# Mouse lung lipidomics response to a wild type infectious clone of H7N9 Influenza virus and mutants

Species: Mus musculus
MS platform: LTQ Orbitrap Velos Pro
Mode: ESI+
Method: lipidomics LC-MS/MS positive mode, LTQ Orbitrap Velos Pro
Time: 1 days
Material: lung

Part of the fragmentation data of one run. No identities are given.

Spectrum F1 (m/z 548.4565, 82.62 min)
255.233/8; 305.131/11; 418.253/15; 447.515/8; 448.400/15; 449.407/30; 460.505/9; 474.440/11; 475.402/18; 487.711/6; 488.521/23; 489.775/12; 490.595/20; 512.321/8; 513.370/17; 529.773/21; 530.503/100; 531.377/63

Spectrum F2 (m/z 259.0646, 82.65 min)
155.110/9; 156.966/28; 163.169/10; 171.222/9; 175.138/17; 183.039/9; 185.086/27; 188.024/9; 189.158/18; 199.121/87; 201.199/30; 203.206/18; 217.029/89; 223.009/10; 227.224/23; 231.282/18; 241.207/100; 242.132/24

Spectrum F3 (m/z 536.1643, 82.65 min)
100.112/6; 147.065/5; 149.045/57; 167.055/13; 221.084/12; 223.063/11; 225.042/5; 239.095/6; 281.051/77; 299.061/100; 326.966/6; 341.017/12; 344.976/23; 359.028/15; 415.036/48; 417.856/4; 476.869/3; 503.107/3

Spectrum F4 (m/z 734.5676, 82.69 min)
183.982/100; 478.353/2; 496.307/2; 542.430/1; 616.433/1; 649.511/1; 671.677/1; 674.110/1; 674.739/4; 676.579/2; 689.710/1; 698.759/1; 699.596/1; 716.664/17; 717.593/7

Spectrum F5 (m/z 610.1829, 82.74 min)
100.112/4; 149.045/19; 167.055/3; 221.084/28; 225.042/2; 239.094/13; 266.999/5; 268.978/2; 281.051/17; 283.263/10; 285.009/30; 299.061/20; 344.976/5; 355.069/100; 400.983/12; 415.035/9; 418.995/7; 489.057/2

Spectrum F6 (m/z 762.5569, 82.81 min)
100.112/100; 125.000/1; 184.073/49; 185.077/2; 495.265/8; 551.327/16; 607.390/11; 663.453/3

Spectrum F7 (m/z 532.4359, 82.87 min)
385.206/3; 415.333/4; 433.303/38; 456.170/5; 458.481/4; 472.239/12; 473.354/7; 474.438/10; 475.361/5; 486.582/7; 487.439/3; 488.535/4; 496.451/3; 497.325/8; 500.346/4; 514.346/42; 515.406/100; 516.468/3

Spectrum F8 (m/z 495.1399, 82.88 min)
100.112/2; 217.018/1; 259.065/100; 327.078/1; 383.141/11; 439.203/31

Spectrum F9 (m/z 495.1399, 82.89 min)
251.085/1; 259.022/100; 259.739/2; 321.200/1; 383.215/1; 407.333/1; 421.239/1; 435.226/6; 436.368/1; 437.361/2; 439.188/40; 440.207/1; 449.378/2; 450.434/1; 459.457/2; 476.505/5; 477.369/11; 478.355/2

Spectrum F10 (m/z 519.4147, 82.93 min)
255.200/9; 313.162/7; 329.192/7; 387.369/7; 420.405/7; 431.441/7; 443.444/7; 445.271/17; 459.315/29; 460.423/7; 461.383/19; 473.394/8; 474.331/8; 483.508/8; 500.601/11; 501.448/100; 502.353/38; 519.410/66

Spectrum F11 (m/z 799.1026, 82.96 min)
184.051/15; 525.419/16; 537.436/9; 553.398/10; 567.208/9; 605.141/11; 657.693/19; 669.665/12; 683.474/15; 711.614/13; 739.492/73; 740.773/43; 753.562/10; 754.974/16; 755.969/14; 780.766/58; 781.682/100; 782.631/10

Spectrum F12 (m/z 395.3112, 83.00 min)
109.024/8; 111.045/6; 123.136/7; 125.136/5; 137.171/7; 151.094/10; 165.108/8; 179.196/6; 193.091/10; 221.255/5; 289.258/5; 307.217/5; 335.223/18; 337.261/10; 351.412/8; 359.424/17; 377.283/100; 378.269/14

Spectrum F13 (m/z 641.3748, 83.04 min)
195.006/36; 255.163/11; 283.257/30; 311.324/19; 351.297/12; 423.364/13; 459.288/12; 511.339/15; 567.419/17; 581.412/39; 582.519/11; 583.448/35; 599.308/14; 606.488/12; 622.680/29; 623.539/100; 624.509/43; 632.567/13

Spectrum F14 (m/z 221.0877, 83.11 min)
90.952/2; 102.952/3; 104.968/6; 116.968/5; 118.984/58; 132.999/3; 136.994/2; 160.926/2; 161.030/42; 161.095/1; 161.132/1; 175.112/1; 179.041/14; 179.105/1; 203.105/1; 203.142/1; 203.179/1; 221.087/100

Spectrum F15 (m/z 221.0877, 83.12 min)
95.118/4; 121.097/6; 133.089/6; 135.114/5; 139.058/4; 161.121/43; 162.118/7; 163.049/16; 163.987/12; 165.108/13; 175.151/12; 177.226/9; 179.075/17; 180.014/5; 185.077/4; 193.150/16; 203.116/100; 203.943/11

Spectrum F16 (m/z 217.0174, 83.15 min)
111.130/14; 129.110/8; 133.026/6; 135.159/5; 147.048/10; 155.112/15; 156.169/5; 157.076/100; 158.017/22; 159.004/9; 171.068/18; 173.076/70; 175.081/18; 175.988/49; 185.109/12; 189.141/25; 199.095/84; 200.131/9

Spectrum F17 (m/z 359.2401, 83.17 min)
123.053/17; 191.127/11; 197.114/13; 211.102/14; 233.138/11; 255.167/14; 256.188/11; 271.138/23; 285.253/17; 299.232/39; 301.146/29; 303.236/23; 313.272/19; 317.147/14; 331.231/13; 341.189/100; 342.191/88; 350.901/14

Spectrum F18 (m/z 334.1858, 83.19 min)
97.068/43; 99.050/12; 101.017/40; 109.095/17; 111.028/18; 113.126/19; 115.062/27; 123.022/23; 139.028/12; 148.994/24; 167.027/22; 168.961/30; 170.999/27; 274.138/26; 292.203/17; 299.171/16; 316.192/95; 317.148/100

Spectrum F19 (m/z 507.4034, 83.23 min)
333.284/6; 351.380/5; 389.372/6; 407.493/5; 419.420/9; 433.339/7; 445.432/5; 447.382/42; 448.417/11; 449.774/33; 461.510/13; 462.408/51; 471.523/18; 472.381/5; 477.525/4; 488.474/5; 489.430/100; 490.231/14

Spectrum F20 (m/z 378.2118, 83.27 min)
97.128/16; 99.097/16; 111.101/10; 113.095/16; 115.031/9; 123.080/17; 141.065/11; 155.074/9; 317.672/16; 318.327/26; 319.323/16; 320.164/12; 321.167/9; 333.243/10; 343.233/18; 359.364/30; 360.278/100; 361.210/59

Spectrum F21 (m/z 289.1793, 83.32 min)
106.143/31; 107.120/12; 127.038/4; 149.067/6; 161.122/6; 165.049/4; 177.143/4; 215.128/16; 229.053/27; 230.047/9; 231.240/9; 232.999/5; 243.163/10; 247.123/13; 253.063/6; 261.210/10; 271.190/100; 272.101/26

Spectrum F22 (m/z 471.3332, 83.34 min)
209.110/17; 237.224/23; 270.276/41; 271.319/36; 309.219/14; 311.172/20; 330.201/14; 339.236/17; 341.200/24; 353.292/15; 383.264/15; 397.366/15; 411.272/57; 413.353/27; 435.349/18; 453.315/100; 454.324/45; 462.733/23

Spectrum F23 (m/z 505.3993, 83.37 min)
123.032/9; 167.152/9; 174.164/13; 332.132/8; 356.159/8; 417.289/14; 421.480/10; 429.315/9; 431.479/11; 432.462/8; 443.532/10; 445.212/35; 447.337/23; 461.432/10; 462.946/8; 487.471/100; 488.498/35; 489.355/9

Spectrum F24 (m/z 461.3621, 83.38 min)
98.974/3; 100.112/6; 123.041/3; 149.023/100; 180.060/3; 194.863/2; 195.099/4; 229.272/3; 255.119/11; 269.138/6; 271.870/3; 316.099/2; 329.155/3; 344.772/2; 387.171/9; 388.392/3; 389.252/4; 461.359/16

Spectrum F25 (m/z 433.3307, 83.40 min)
98.984/100; 109.101/1; 115.046/1; 123.042/1; 123.081/1; 149.023/46; 208.953/13; 210.950/18; 212.945/1; 320.918/2; 322.921/1; 416.817/1; 428.817/1

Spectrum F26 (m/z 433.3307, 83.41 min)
85.100/35; 99.091/15; 127.053/59; 141.057/67; 148.964/16; 210.959/9; 275.053/100; 289.148/90; 293.141/25; 307.201/23; 318.961/9; 320.937/66; 322.074/5; 322.908/46; 323.803/4; 373.298/6; 415.329/19; 416.272/8

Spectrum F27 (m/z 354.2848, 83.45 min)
103.066/100; 118.986/1; 174.999/70; 294.200/1; 335.304/2; 336.372/7; 337.202/30

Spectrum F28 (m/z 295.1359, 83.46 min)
123.031/8; 137.111/4; 149.024/8; 159.125/4; 169.143/3; 179.058/5; 207.050/6; 221.127/4; 235.097/12; 237.036/100; 238.093/5; 249.164/7; 253.174/4; 259.282/9; 263.225/4; 276.312/4; 277.156/68; 278.166/5

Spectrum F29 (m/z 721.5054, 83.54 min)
184.148/17; 441.296/14; 461.564/15; 533.440/18; 559.487/21; 563.570/13; 575.454/24; 589.597/15; 591.539/13; 647.413/19; 661.588/70; 663.665/35; 664.547/18; 677.661/15; 685.702/14; 702.971/30; 703.670/100; 704.613/28

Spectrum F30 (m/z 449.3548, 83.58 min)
100.091/12; 141.059/90; 142.081/68; 143.125/20; 149.047/8; 289.162/38; 290.141/88; 291.154/100; 307.303/11; 308.178/25; 309.217/35; 389.299/23; 391.376/8; 413.407/10; 430.514/8; 431.362/75; 432.271/10; 433.159/14
